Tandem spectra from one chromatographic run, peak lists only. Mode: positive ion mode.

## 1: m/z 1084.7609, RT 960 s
| m/z | rel. int. |
|---|---|
| 661.4031 | 999 |
| 643.3843 | 401 |
| 1066.8041 | 199 |
| 592.4395 | 55 |
| 625.4223 | 42 |
| 919.7556 | 33 |
| 662.3938 | 23 |

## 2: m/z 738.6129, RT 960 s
| m/z | rel. int. |
|---|---|
| 720.6147 | 999 |
| 719.6540 | 254 |
| 721.5630 | 164 |
| 702.5905 | 129 |
| 680.7008 | 57 |
| 706.6016 | 55 |
| 693.6659 | 45 |
| 576.4647 | 43 |
| 481.1646 | 40 |
| 678.5608 | 39 |
| 670.3344 | 39 |
| 692.6738 | 38 |
| 648.5724 | 37 |
| 412.4411 | 37 |
| 701.6832 | 37 |
| 549.4452 | 35 |
| 411.3840 | 28 |
| 607.5059 | 28 |
| 679.5196 | 28 |
| 425.1584 | 27 |
| 597.5879 | 27 |
| 684.5750 | 27 |

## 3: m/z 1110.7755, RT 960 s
| m/z | rel. int. |
|---|---|
| 661.4290 | 999 |
| 643.4481 | 456 |
| 1092.8257 | 209 |
| 625.4935 | 51 |
| 675.4259 | 40 |
| 592.3376 | 33 |
| 945.8072 | 31 |
| 927.6919 | 26 |
| 679.4729 | 21 |

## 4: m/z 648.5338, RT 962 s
| m/z | rel. int. |
|---|---|
| 630.5720 | 999 |
| 592.4545 | 570 |
| 507.5396 | 159 |
| 250.1771 | 159 |
| 606.5684 | 132 |
| 498.4524 | 87 |
| 377.3322 | 86 |
| 470.4078 | 78 |
| 536.4299 | 73 |
| 552.5441 | 69 |
| 631.5480 | 69 |
| 524.4690 | 67 |
| 296.2031 | 67 |
| 538.6368 | 65 |
| 252.1387 | 62 |
| 566.5695 | 62 |
| 430.4158 | 60 |
| 456.4069 | 55 |
| 591.5550 | 55 |
| 444.2844 | 55 |
| 612.6943 | 48 |
| 339.3723 | 47 |

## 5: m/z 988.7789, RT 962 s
| m/z | rel. int. |
|---|---|
| 988.7761 | 999 |
| 143.0701 | 26 |
| 111.0438 | 6 |
| 115.0750 | 6 |

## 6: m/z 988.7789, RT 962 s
| m/z | rel. int. |
|---|---|
| 970.9141 | 999 |

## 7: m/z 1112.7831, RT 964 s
| m/z | rel. int. |
|---|---|
| 662.4771 | 999 |
| 663.4606 | 773 |
| 1094.9213 | 519 |
| 644.4617 | 438 |
| 661.4753 | 436 |
| 645.4794 | 360 |
| 643.4541 | 222 |
| 593.4805 | 47 |
| 626.5784 | 44 |
| 947.8945 | 38 |
| 627.5944 | 30 |
| 1076.8862 | 26 |
| 594.4005 | 24 |
| 625.3640 | 24 |
| 929.8168 | 22 |
| 592.4061 | 22 |

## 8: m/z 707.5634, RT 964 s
| m/z | rel. int. |
|---|---|
| 449.4091 | 999 |
| 591.5444 | 524 |
| 477.4037 | 524 |
| 605.5609 | 360 |
| 665.5812 | 330 |
| 231.1699 | 248 |
| 185.1645 | 228 |
| 436.4141 | 199 |
| 376.3925 | 108 |
| 213.1591 | 98 |
| 364.3200 | 90 |
| 199.1803 | 84 |
| 184.0730 | 80 |
| 382.3310 | 66 |
| 435.4296 | 61 |
| 132.1015 | 60 |
| 439.4243 | 59 |
| 227.1749 | 57 |
| 689.5123 | 56 |
| 422.3981 | 51 |
| 421.4138 | 48 |
| 408.3828 | 42 |

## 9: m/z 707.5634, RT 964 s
| m/z | rel. int. |
|---|---|
| 594.5533 | 999 |
| 608.5273 | 546 |
| 689.6285 | 306 |
| 633.6166 | 216 |
| 665.6743 | 178 |
| 231.1562 | 166 |
| 576.5206 | 153 |
| 647.6064 | 141 |
| 477.4617 | 137 |
| 344.2954 | 125 |
| 590.5432 | 78 |
| 688.7665 | 71 |
| 679.5281 | 63 |
| 593.5876 | 60 |
| 615.7386 | 38 |
| 495.4830 | 36 |
| 671.6643 | 25 |
| 213.1424 | 23 |
| 595.1836 | 23 |
| 690.5707 | 20 |

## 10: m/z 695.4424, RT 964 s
| m/z | rel. int. |
|---|---|
| 647.4261 | 999 |
| 639.3965 | 989 |
| 677.5497 | 230 |
| 583.3651 | 112 |
| 621.4093 | 88 |
| 676.7067 | 75 |
| 648.0411 | 42 |
| 565.3936 | 37 |
| 640.1276 | 23 |

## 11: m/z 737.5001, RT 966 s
| m/z | rel. int. |
|---|---|
| 719.6042 | 999 |
| 718.7194 | 440 |
| 701.6073 | 160 |
| 679.5211 | 80 |
| 720.6506 | 69 |
| 691.6597 | 68 |
| 411.3823 | 62 |
| 596.5522 | 58 |
| 647.5476 | 54 |
| 623.6047 | 54 |
| 645.6539 | 49 |
| 677.6232 | 42 |
| 648.5931 | 39 |
| 705.6202 | 38 |
| 669.5150 | 34 |
| 622.5811 | 33 |
| 690.8950 | 31 |
| 637.3442 | 28 |
| 700.5739 | 27 |
| 692.6832 | 27 |
| 409.3727 | 26 |
| 380.4258 | 25 |

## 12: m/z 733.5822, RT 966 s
| m/z | rel. int. |
|---|---|
| 620.5539 | 999 |
| 634.5403 | 396 |
| 503.4623 | 153 |
| 602.5333 | 143 |
| 715.6318 | 132 |
| 231.1308 | 121 |
| 344.2463 | 104 |
| 616.4742 | 52 |
| 705.5888 | 50 |
| 521.4151 | 31 |
| 714.6714 | 29 |

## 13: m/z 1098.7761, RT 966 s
| m/z | rel. int. |
|---|---|
| 1098.7737 | 999 |
| 702.6162 | 252 |
| 734.6432 | 158 |
| 670.5889 | 113 |
| 766.6743 | 104 |
| 592.5004 | 66 |
| 866.6703 | 45 |
| 199.1467 | 41 |
| 206.9161 | 41 |
| 969.9799 | 41 |
| 671.1855 | 38 |
| 507.4198 | 38 |
| 115.0392 | 37 |
| 825.7029 | 36 |
| 900.2621 | 33 |
| 740.6919 | 32 |
| 572.1384 | 32 |
| 609.9615 | 31 |
| 354.7518 | 30 |
| 509.2648 | 29 |
| 257.9079 | 29 |
| 623.3580 | 29 |

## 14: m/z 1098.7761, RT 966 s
| m/z | rel. int. |
|---|---|
| 661.4596 | 999 |
| 675.4202 | 619 |
| 643.4460 | 444 |
| 1080.8187 | 409 |
| 766.7145 | 247 |
| 657.4413 | 235 |
| 898.7299 | 167 |
| 1066.8793 | 71 |
| 592.4046 | 54 |
| 933.6966 | 54 |
| 606.5078 | 36 |
| 679.5720 | 35 |
| 639.5125 | 32 |
| 820.6341 | 32 |
| 915.8395 | 31 |
| 862.7601 | 29 |
| 702.6094 | 26 |
| 830.7601 | 24 |
| 734.7554 | 23 |
| 866.7289 | 23 |
| 1062.9794 | 23 |

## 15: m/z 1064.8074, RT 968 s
| m/z | rel. int. |
|---|---|
| 1046.8057 | 999 |
| 641.5302 | 194 |
| 1047.8397 | 193 |
| 627.5875 | 137 |
| 623.4454 | 122 |
| 1032.9482 | 89 |
| 1029.0118 | 70 |
| 609.5725 | 69 |
| 927.8209 | 66 |
| 640.5757 | 64 |
| 614.3779 | 60 |
| 626.7963 | 57 |
| 278.0236 | 57 |
| 1048.6149 | 55 |
| 1005.0475 | 54 |
| 1020.7325 | 52 |
| 928.8412 | 52 |
| 1036.8119 | 51 |
| 988.8663 | 48 |
| 642.5914 | 47 |
| 997.4138 | 47 |
| 628.6963 | 45 |

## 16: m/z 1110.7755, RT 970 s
| m/z | rel. int. |
|---|---|
| 661.3997 | 999 |
| 643.4119 | 446 |
| 1092.7937 | 242 |
| 1052.8668 | 115 |
| 592.4276 | 58 |
| 625.4525 | 57 |
| 945.7422 | 42 |
| 647.4948 | 42 |
| 927.7305 | 25 |
| 629.5377 | 20 |

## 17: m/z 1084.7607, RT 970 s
| m/z | rel. int. |
|---|---|
| 661.4172 | 999 |
| 647.3971 | 420 |
| 643.4097 | 386 |
| 1066.7665 | 323 |
| 629.4597 | 216 |
| 592.4406 | 40 |
| 919.7946 | 30 |
| 578.4500 | 27 |
| 679.4545 | 27 |
| 615.3920 | 27 |
| 1048.9055 | 26 |
| 625.4147 | 25 |
| 611.3984 | 25 |
| 901.8501 | 21 |
| 737.6917 | 21 |

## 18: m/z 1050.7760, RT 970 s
| m/z | rel. int. |
|---|---|
| 627.3912 | 999 |
| 609.4071 | 386 |
| 1032.7881 | 302 |
| 919.7894 | 68 |
| 558.3753 | 47 |
| 645.3911 | 32 |
| 901.6841 | 31 |
| 591.4943 | 31 |

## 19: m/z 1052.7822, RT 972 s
| m/z | rel. int. |
|---|---|
| 628.4727 | 999 |
| 629.4544 | 638 |
| 1034.8177 | 447 |
| 627.4239 | 403 |
| 610.4296 | 361 |
| 611.4338 | 244 |
| 609.3967 | 162 |
| 559.4655 | 49 |
| 921.8322 | 46 |
| 592.4363 | 34 |
| 560.5009 | 34 |
| 558.4857 | 32 |
| 903.7952 | 27 |
| 1016.8682 | 24 |
| 647.4781 | 24 |
| 593.5040 | 22 |

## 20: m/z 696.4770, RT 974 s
| m/z | rel. int. |
|---|---|
| 679.4785 | 999 |
| 678.6691 | 950 |
| 640.4074 | 452 |
| 648.4479 | 230 |
| 677.7394 | 225 |
| 639.4296 | 100 |
| 660.6273 | 64 |
| 622.4993 | 48 |
| 367.2886 | 43 |
| 584.3755 | 40 |
| 638.6781 | 30 |
| 516.5672 | 25 |
| 368.3625 | 23 |

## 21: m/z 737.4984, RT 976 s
| m/z | rel. int. |
|---|---|
| 582.5529 | 999 |
| 719.5998 | 816 |
| 596.5233 | 299 |
| 718.6212 | 272 |
| 255.2193 | 132 |
| 701.7744 | 85 |
| 227.1820 | 85 |
| 595.5485 | 83 |
| 720.5026 | 74 |
| 624.5790 | 53 |
| 574.5295 | 49 |
| 564.5552 | 47 |
| 556.4862 | 45 |
| 679.6148 | 42 |
| 691.5544 | 41 |
| 575.5498 | 39 |
| 557.5594 | 37 |
| 702.6615 | 35 |
| 411.3942 | 32 |
| 380.4454 | 31 |
| 709.6153 | 29 |
| 669.4435 | 28 |

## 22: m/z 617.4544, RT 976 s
| m/z | rel. int. |
|---|---|
| 549.4095 | 999 |
| 599.4578 | 205 |
| 493.3538 | 120 |
| 481.3444 | 109 |
| 409.2784 | 103 |
| 425.2943 | 71 |
| 533.4196 | 40 |
| 531.4186 | 29 |
| 353.3553 | 28 |
| 547.4841 | 24 |
| 477.3448 | 23 |
| 550.0891 | 21 |

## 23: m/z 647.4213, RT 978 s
| m/z | rel. int. |
|---|---|
| 591.3879 | 999 |
| 629.4973 | 559 |
| 535.3283 | 478 |
| 479.2154 | 420 |
| 628.5543 | 140 |
| 423.1992 | 112 |
| 536.4100 | 82 |
| 480.2113 | 81 |
| 605.6686 | 78 |
| 592.3574 | 56 |
| 579.4774 | 46 |
| 630.5616 | 44 |
| 611.5527 | 37 |
| 379.3182 | 34 |

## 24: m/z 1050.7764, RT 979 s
| m/z | rel. int. |
|---|---|
| 627.4126 | 999 |
| 609.4354 | 350 |
| 1032.8422 | 287 |
| 919.8123 | 53 |
| 558.4095 | 43 |
| 645.4177 | 43 |
| 591.4423 | 37 |
| 496.3513 | 23 |

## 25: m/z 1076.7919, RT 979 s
| m/z | rel. int. |
|---|---|
| 609.3958 | 999 |
| 519.4145 | 881 |
| 604.5032 | 644 |
| 591.3826 | 433 |
| 296.1963 | 405 |
| 314.2071 | 359 |
| 422.3986 | 336 |
| 632.4982 | 335 |
| 496.3114 | 327 |
| 450.3935 | 326 |
| 201.1228 | 314 |
| 397.2448 | 294 |
| 627.4068 | 282 |
| 478.3017 | 252 |
| 173.1281 | 239 |
| 537.4238 | 202 |
| 310.2115 | 178 |
| 427.2902 | 176 |
| 183.1122 | 158 |
| 231.1698 | 157 |
| 510.3284 | 154 |
| 514.3225 | 148 |

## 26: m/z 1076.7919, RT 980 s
| m/z | rel. int. |
|---|---|
| 627.4572 | 999 |
| 609.4008 | 431 |
| 1058.8209 | 273 |
| 945.7346 | 60 |
| 591.4226 | 49 |
| 558.4034 | 42 |
| 645.5545 | 28 |
| 927.7846 | 28 |
| 628.2343 | 26 |
| 478.3560 | 20 |

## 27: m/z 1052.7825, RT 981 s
| m/z | rel. int. |
|---|---|
| 628.4558 | 999 |
| 629.4651 | 738 |
| 1034.7728 | 616 |
| 627.4116 | 438 |
| 610.4272 | 369 |
| 611.4329 | 260 |
| 609.5676 | 240 |
| 921.8345 | 70 |
| 559.4906 | 46 |
| 903.7516 | 41 |
| 1035.7065 | 41 |
| 592.3718 | 39 |
| 558.4998 | 31 |
| 646.4905 | 29 |
| 479.4099 | 27 |
| 560.4166 | 25 |
| 593.3784 | 22 |
| 645.4826 | 21 |
| 839.7371 | 21 |
| 1016.8812 | 20 |

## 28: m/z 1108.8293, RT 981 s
| m/z | rel. int. |
|---|---|
| 609.3962 | 999 |
| 627.4106 | 590 |
| 493.3977 | 435 |
| 591.3905 | 297 |
| 388.7776 | 244 |
| 1103.2943 | 220 |
| 849.8377 | 219 |
| 471.7710 | 213 |
| 296.7715 | 203 |
| 240.7381 | 195 |
| 702.4804 | 194 |
| 355.8662 | 192 |
| 281.0839 | 188 |
| 487.7949 | 181 |
| 221.0823 | 180 |

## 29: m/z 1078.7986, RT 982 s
| m/z | rel. int. |
|---|---|
| 628.4579 | 999 |
| 629.4404 | 739 |
| 1060.8145 | 479 |
| 627.4973 | 453 |
| 610.4612 | 409 |
| 611.4254 | 248 |
| 609.4066 | 193 |
| 1078.8145 | 144 |
| 559.5326 | 64 |
| 947.7308 | 62 |
| 592.4175 | 41 |
| 558.4391 | 33 |
| 929.7654 | 31 |
| 593.4495 | 31 |
| 965.8246 | 29 |
| 1061.6714 | 29 |
| 560.4918 | 25 |
| 1042.9442 | 25 |
| 591.5134 | 20 |

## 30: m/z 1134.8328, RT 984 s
| m/z | rel. int. |
|---|---|
| 1076.8616 | 999 |
| 627.4991 | 234 |
| 609.4778 | 38 |

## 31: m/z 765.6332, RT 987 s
| m/z | rel. int. |
|---|---|
| 605.5605 | 999 |
| 436.4140 | 265 |
| 723.6234 | 238 |
| 623.5709 | 233 |
| 376.3929 | 126 |
| 765.6346 | 115 |
| 435.4297 | 103 |
| 439.4245 | 85 |
| 481.4353 | 78 |
| 647.5714 | 40 |
| 587.5500 | 28 |
| 465.4039 | 24 |
| 601.5659 | 24 |
| 705.6140 | 22 |

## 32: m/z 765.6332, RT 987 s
| m/z | rel. int. |
|---|---|
| 647.6486 | 999 |
| 665.6431 | 637 |
| 723.7139 | 442 |
| 747.7264 | 408 |
| 629.6479 | 219 |
| 747.1168 | 94 |
| 605.6563 | 94 |
| 705.6782 | 37 |
| 666.5406 | 29 |
| 648.4462 | 28 |
| 436.4922 | 21 |

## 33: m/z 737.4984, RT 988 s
| m/z | rel. int. |
|---|---|
| 719.6392 | 999 |
| 582.5137 | 521 |
| 718.6360 | 408 |
| 679.5291 | 166 |
| 596.5889 | 152 |
| 701.6276 | 147 |
| 380.3941 | 120 |
| 720.6630 | 83 |
| 595.5477 | 74 |
| 439.4102 | 44 |
| 700.8038 | 43 |
| 705.6571 | 41 |
| 681.4382 | 41 |
| 411.3754 | 38 |
| 691.6631 | 36 |
| 677.7056 | 31 |
| 702.6547 | 27 |
| 678.6987 | 26 |
| 623.5450 | 26 |
| 564.6387 | 26 |
| 453.2870 | 25 |
| 669.4510 | 24 |

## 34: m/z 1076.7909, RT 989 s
| m/z | rel. int. |
|---|---|
| 609.3959 | 999 |
| 519.4139 | 732 |
| 604.5043 | 469 |
| 591.3854 | 433 |
| 296.1953 | 371 |
| 422.3983 | 365 |
| 632.5004 | 280 |
| 314.2061 | 271 |
| 397.2434 | 268 |
| 496.3095 | 258 |
| 627.4068 | 235 |
| 450.3920 | 231 |
| 478.3016 | 228 |
| 201.1227 | 218 |
| 537.4286 | 190 |
| 173.1279 | 181 |
| 586.4938 | 169 |
| 409.2784 | 160 |
| 427.2928 | 152 |
| 268.2011 | 128 |
| 310.2148 | 122 |
| 231.1682 | 109 |

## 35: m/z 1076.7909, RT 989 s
| m/z | rel. int. |
|---|---|
| 627.4413 | 999 |
| 609.4129 | 428 |
| 1058.7930 | 278 |
| 945.7721 | 86 |
| 591.5265 | 61 |
| 558.4708 | 52 |
| 645.5350 | 28 |
| 927.7978 | 23 |

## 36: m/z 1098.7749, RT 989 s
| m/z | rel. int. |
|---|---|
| 661.4567 | 999 |
| 643.5344 | 432 |
| 675.4448 | 291 |
| 1080.8273 | 265 |
| 657.4382 | 102 |
| 625.4688 | 76 |
| 592.4078 | 47 |
| 933.9173 | 44 |
| 1054.7794 | 30 |
| 986.0038 | 24 |
| 662.6821 | 22 |
| 915.7582 | 21 |
| 639.5544 | 20 |

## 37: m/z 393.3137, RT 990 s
| m/z | rel. int. |
|---|---|
| 268.1654 | 999 |
| 267.1411 | 295 |
| 375.3359 | 290 |
| 269.1545 | 286 |
| 335.2587 | 277 |
| 309.2050 | 137 |
| 283.2904 | 97 |
| 211.1029 | 79 |
| 199.0602 | 70 |
| 251.1607 | 70 |
| 323.1931 | 61 |
| 291.1717 | 54 |
| 297.2076 | 47 |
| 225.1595 | 29 |
| 213.0597 | 27 |
| 227.1820 | 27 |
| 253.2318 | 26 |
| 281.2037 | 26 |
| 241.1075 | 25 |
| 215.1327 | 25 |
| 109.1184 | 23 |
| 311.2406 | 21 |

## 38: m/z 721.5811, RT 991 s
| m/z | rel. int. |
|---|---|
| 608.4826 | 999 |
| 590.5378 | 146 |
| 245.1581 | 110 |
| 703.6144 | 100 |
| 477.4156 | 80 |
| 358.2810 | 72 |
| 693.6173 | 47 |
| 619.5120 | 31 |
| 227.2184 | 27 |
| 609.0939 | 26 |
| 495.4102 | 26 |
| 580.5856 | 25 |

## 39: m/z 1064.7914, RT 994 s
| m/z | rel. int. |
|---|---|
| 627.4509 | 999 |
| 1046.8142 | 652 |
| 609.4600 | 242 |
| 641.4804 | 236 |
| 1047.8021 | 137 |
| 623.5215 | 80 |
| 933.7426 | 69 |
| 995.5303 | 57 |
| 1032.9207 | 44 |
| 926.6144 | 41 |
| 1019.7408 | 39 |
| 558.3879 | 36 |
| 786.4545 | 34 |
| 1007.0219 | 33 |
| 1028.8846 | 33 |
| 951.7375 | 33 |
| 628.8328 | 31 |
| 927.7736 | 29 |
| 640.4446 | 26 |
| 928.6530 | 26 |
| 858.7831 | 23 |
| 996.5577 | 23 |

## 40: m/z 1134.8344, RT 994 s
| m/z | rel. int. |
|---|---|
| 1076.8296 | 999 |
| 627.4063 | 239 |
| 1116.9812 | 113 |
| 609.4534 | 42 |
| 657.4891 | 41 |
| 1077.7902 | 24 |

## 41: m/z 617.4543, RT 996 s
| m/z | rel. int. |
|---|---|
| 549.4438 | 999 |
| 599.4691 | 256 |
| 493.3226 | 132 |
| 481.3605 | 107 |
| 409.2892 | 85 |
| 425.2917 | 78 |
| 548.8252 | 63 |
| 533.4428 | 41 |
| 531.3925 | 36 |
| 547.4141 | 32 |
| 353.2972 | 29 |
| 291.1180 | 26 |
| 561.4084 | 23 |
| 581.5283 | 21 |
| 479.4147 | 21 |
| 477.3769 | 21 |

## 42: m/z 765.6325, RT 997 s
| m/z | rel. int. |
|---|---|
| 647.6788 | 999 |
| 747.6969 | 801 |
| 665.6436 | 614 |
| 723.7173 | 604 |
| 661.6561 | 365 |
| 629.6409 | 225 |
| 679.6539 | 155 |
| 705.7380 | 139 |
| 746.9318 | 127 |
| 605.7311 | 104 |
| 643.6718 | 84 |
| 729.8202 | 43 |
| 748.6932 | 38 |
| 619.7215 | 37 |
| 707.6534 | 35 |
| 706.8451 | 31 |
| 436.4817 | 25 |
| 435.4570 | 24 |

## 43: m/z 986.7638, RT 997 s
| m/z | rel. int. |
|---|---|
| 968.9454 | 999 |
| 968.1445 | 327 |

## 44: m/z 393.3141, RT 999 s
| m/z | rel. int. |
|---|---|
| 268.1172 | 999 |
| 267.1167 | 373 |
| 269.1314 | 300 |
| 335.2223 | 297 |
| 375.2580 | 269 |
| 309.1949 | 173 |
| 283.1592 | 104 |
| 251.1353 | 86 |
| 199.0580 | 75 |
| 211.0482 | 75 |
| 297.2121 | 55 |
| 323.2060 | 53 |
| 291.1834 | 42 |
| 227.1458 | 40 |
| 213.1716 | 31 |
| 253.0965 | 28 |
| 241.1594 | 26 |
| 173.0961 | 24 |
| 157.1275 | 22 |
| 225.1743 | 22 |
| 265.2359 | 22 |
| 281.2525 | 22 |

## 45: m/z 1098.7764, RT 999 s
| m/z | rel. int. |
|---|---|
| 661.3809 | 999 |
| 675.3858 | 562 |
| 643.3967 | 407 |
| 1080.7781 | 292 |
| 657.3804 | 231 |
| 933.7579 | 83 |
| 647.4552 | 78 |
| 625.4811 | 55 |
| 629.4772 | 48 |
| 592.3871 | 38 |
| 915.7848 | 31 |
| 606.3741 | 26 |

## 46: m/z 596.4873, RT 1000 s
| m/z | rel. int. |
|---|---|
| 578.4905 | 999 |
| 579.4288 | 156 |
| 560.5554 | 49 |
| 561.5161 | 34 |
| 564.4587 | 32 |
| 533.4251 | 26 |
| 551.4625 | 25 |
| 540.4124 | 25 |
| 537.4107 | 24 |
| 568.5542 | 22 |
| 536.4260 | 20 |

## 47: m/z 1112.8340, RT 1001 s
| m/z | rel. int. |
|---|---|
| 766.7446 | 999 |
| 898.7729 | 466 |
| 1080.8561 | 156 |
| 734.7314 | 120 |
| 980.8293 | 104 |
| 862.7673 | 103 |
| 1112.8446 | 103 |
| 1044.8451 | 81 |
| 1094.9200 | 73 |
| 880.7775 | 64 |
| 702.6829 | 62 |
| 844.7617 | 62 |
| 866.7388 | 55 |
| 830.7272 | 53 |
| 1008.7787 | 52 |
| 1076.8458 | 45 |
| 1048.8290 | 32 |
| 670.7015 | 30 |
| 834.7830 | 29 |
| 1026.8135 | 24 |
| 798.8180 | 22 |

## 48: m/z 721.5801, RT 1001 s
| m/z | rel. int. |
|---|---|
| 449.4092 | 999 |
| 477.4036 | 529 |
| 199.1801 | 371 |
| 577.5290 | 364 |
| 245.1854 | 350 |
| 591.5446 | 343 |
| 436.4140 | 234 |
| 679.5963 | 224 |
| 376.3931 | 133 |
| 227.1749 | 129 |
| 132.1016 | 116 |
| 364.3208 | 89 |
| 463.4243 | 79 |
| 382.3318 | 70 |
| 200.1640 | 64 |
| 435.4302 | 62 |
| 439.4240 | 61 |
| 422.3977 | 49 |
| 595.5398 | 49 |
| 619.5804 | 48 |
| 495.4163 | 39 |
| 481.4365 | 39 |

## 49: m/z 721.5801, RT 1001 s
| m/z | rel. int. |
|---|---|
| 608.4697 | 999 |
| 703.5975 | 280 |
| 245.1130 | 134 |
| 590.5385 | 127 |
| 619.5099 | 123 |
| 477.4064 | 91 |
| 358.2461 | 90 |
| 633.5562 | 85 |
| 679.6429 | 82 |
| 702.8312 | 59 |
| 693.6517 | 34 |
| 609.1177 | 34 |
| 653.4026 | 34 |
| 685.6262 | 32 |
| 495.3942 | 30 |
| 227.1823 | 26 |
| 704.5609 | 24 |
| 622.5056 | 21 |

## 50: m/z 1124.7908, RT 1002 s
| m/z | rel. int. |
|---|---|
| 661.4052 | 999 |
| 675.4540 | 625 |
| 643.3999 | 481 |
| 1106.8829 | 342 |
| 657.4263 | 284 |
| 1066.8304 | 107 |
| 625.4320 | 56 |
| 959.9042 | 53 |
| 592.4819 | 50 |
| 1106.1980 | 36 |
| 941.8499 | 32 |
| 639.5875 | 31 |
| 679.4536 | 29 |
| 606.5451 | 29 |
| 644.1407 | 25 |

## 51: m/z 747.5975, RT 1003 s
| m/z | rel. int. |
|---|---|
| 634.5412 | 999 |
| 729.6396 | 143 |
| 616.5775 | 142 |
| 245.1476 | 110 |
| 503.4432 | 95 |
| 358.2569 | 83 |
| 633.5881 | 67 |
| 521.3319 | 28 |
| 606.5144 | 28 |
| 719.7883 | 24 |
| 659.6270 | 23 |

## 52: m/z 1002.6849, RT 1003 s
| m/z | rel. int. |
|---|---|
| 143.0701 | 999 |
| 200.0928 | 475 |
| 123.1154 | 444 |
| 970.6892 | 417 |
| 814.0423 | 386 |
| 864.2145 | 383 |
| 119.0148 | 373 |
| 980.5471 | 356 |
| 390.1917 | 354 |
| 865.0227 | 352 |
| 879.5302 | 350 |
| 426.2083 | 344 |
| 210.9487 | 319 |
| 161.8923 | 314 |
| 487.8746 | 304 |

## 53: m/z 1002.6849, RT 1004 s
| m/z | rel. int. |
|---|---|
| 984.8237 | 999 |
| 983.9554 | 234 |
| 985.7524 | 161 |
| 966.8274 | 159 |
| 856.7113 | 147 |
| 278.1876 | 142 |
| 970.7735 | 125 |
| 967.7206 | 74 |
| 944.7134 | 73 |
| 934.6669 | 65 |
| 424.3427 | 63 |
| 725.3981 | 60 |
| 926.7303 | 58 |
| 933.3508 | 58 |
| 974.8123 | 58 |
| 944.0239 | 54 |
| 724.2802 | 50 |
| 948.7949 | 41 |
| 965.9211 | 41 |
| 707.6254 | 40 |
| 916.8408 | 40 |
| 971.7112 | 36 |

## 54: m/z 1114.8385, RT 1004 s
| m/z | rel. int. |
|---|---|
| 768.7947 | 999 |
| 767.8272 | 704 |
| 900.7971 | 629 |
| 1082.8629 | 320 |
| 899.8424 | 261 |
| 766.8196 | 210 |
| 1096.8938 | 182 |
| 982.9014 | 156 |
| 736.7296 | 143 |
| 864.7835 | 130 |
| 1046.8713 | 117 |
| 846.8875 | 99 |
| 1078.9197 | 94 |
| 735.7632 | 80 |
| 898.8474 | 73 |
| 868.8491 | 72 |
| 1010.8340 | 72 |
| 882.8160 | 67 |
| 704.7292 | 60 |
| 832.8051 | 59 |
| 863.8041 | 53 |
| 1050.8882 | 52 |

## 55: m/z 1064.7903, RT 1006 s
| m/z | rel. int. |
|---|---|
| 627.4412 | 999 |
| 1046.8506 | 489 |
| 641.4738 | 443 |
| 609.4539 | 421 |
| 623.4734 | 165 |
| 933.8479 | 86 |
| 915.7410 | 50 |
| 558.3853 | 45 |
| 645.5156 | 40 |
| 591.5604 | 38 |
| 951.8170 | 28 |
| 918.6551 | 25 |
| 1048.0033 | 22 |
| 628.3168 | 22 |
| 605.6005 | 21 |
| 1028.8665 | 21 |
| 496.4306 | 20 |

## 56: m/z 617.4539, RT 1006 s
| m/z | rel. int. |
|---|---|
| 549.3976 | 999 |
| 599.5404 | 501 |
| 493.3535 | 141 |
| 409.2871 | 123 |
| 481.3615 | 123 |
| 425.2704 | 84 |
| 291.0694 | 52 |
| 533.4562 | 38 |
| 581.5104 | 35 |
| 598.8653 | 33 |
| 547.4125 | 29 |
| 477.3463 | 28 |
| 177.0209 | 28 |
| 359.1899 | 27 |
| 531.4482 | 27 |
| 353.2680 | 26 |
| 561.4330 | 24 |

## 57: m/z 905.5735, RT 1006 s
| m/z | rel. int. |
|---|---|
| 627.2806 | 999 |
| 626.2722 | 477 |
| 567.2595 | 473 |
| 905.5744 | 417 |
| 595.2537 | 32 |

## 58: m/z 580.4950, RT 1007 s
| m/z | rel. int. |
|---|---|
| 563.4902 | 999 |
| 562.7802 | 297 |
| 353.1835 | 113 |
| 561.8854 | 58 |
| 367.1810 | 38 |

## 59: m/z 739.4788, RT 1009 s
| m/z | rel. int. |
|---|---|
| 721.6445 | 999 |
| 720.6512 | 658 |
| 681.6826 | 515 |
| 703.6132 | 170 |
| 583.5471 | 130 |
| 584.6544 | 97 |
| 647.5882 | 96 |
| 381.2866 | 79 |
| 679.6840 | 69 |
| 680.7296 | 68 |
| 693.6908 | 65 |
| 722.6160 | 60 |
| 380.3368 | 56 |
| 663.7205 | 55 |
| 411.4448 | 51 |
| 582.8421 | 45 |
| 702.7097 | 42 |
| 707.6952 | 40 |
| 677.6589 | 37 |
| 704.5726 | 35 |
| 184.0261 | 32 |
| 439.3403 | 31 |

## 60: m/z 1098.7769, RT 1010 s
| m/z | rel. int. |
|---|---|
| 661.4291 | 999 |
| 643.4030 | 496 |
| 1080.8113 | 480 |
| 675.4908 | 149 |
| 647.5360 | 117 |
| 657.5220 | 79 |
| 592.3765 | 61 |
| 625.3818 | 55 |
| 629.4715 | 45 |
| 820.6354 | 39 |
| 662.0843 | 35 |
| 1062.9095 | 31 |
| 1054.8403 | 29 |
| 933.7863 | 26 |
| 810.8536 | 25 |
| 1066.7565 | 25 |
| 679.4365 | 24 |
| 1071.1090 | 24 |

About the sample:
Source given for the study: soil microbial community
Mass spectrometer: LTQ Orbitrap Velos Pro
Study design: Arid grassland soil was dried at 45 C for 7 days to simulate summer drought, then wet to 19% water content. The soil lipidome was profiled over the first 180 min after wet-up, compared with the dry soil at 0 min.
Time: 90 min after wet-up
Method: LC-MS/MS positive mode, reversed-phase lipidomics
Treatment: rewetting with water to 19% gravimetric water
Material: arid grassland soil
Title: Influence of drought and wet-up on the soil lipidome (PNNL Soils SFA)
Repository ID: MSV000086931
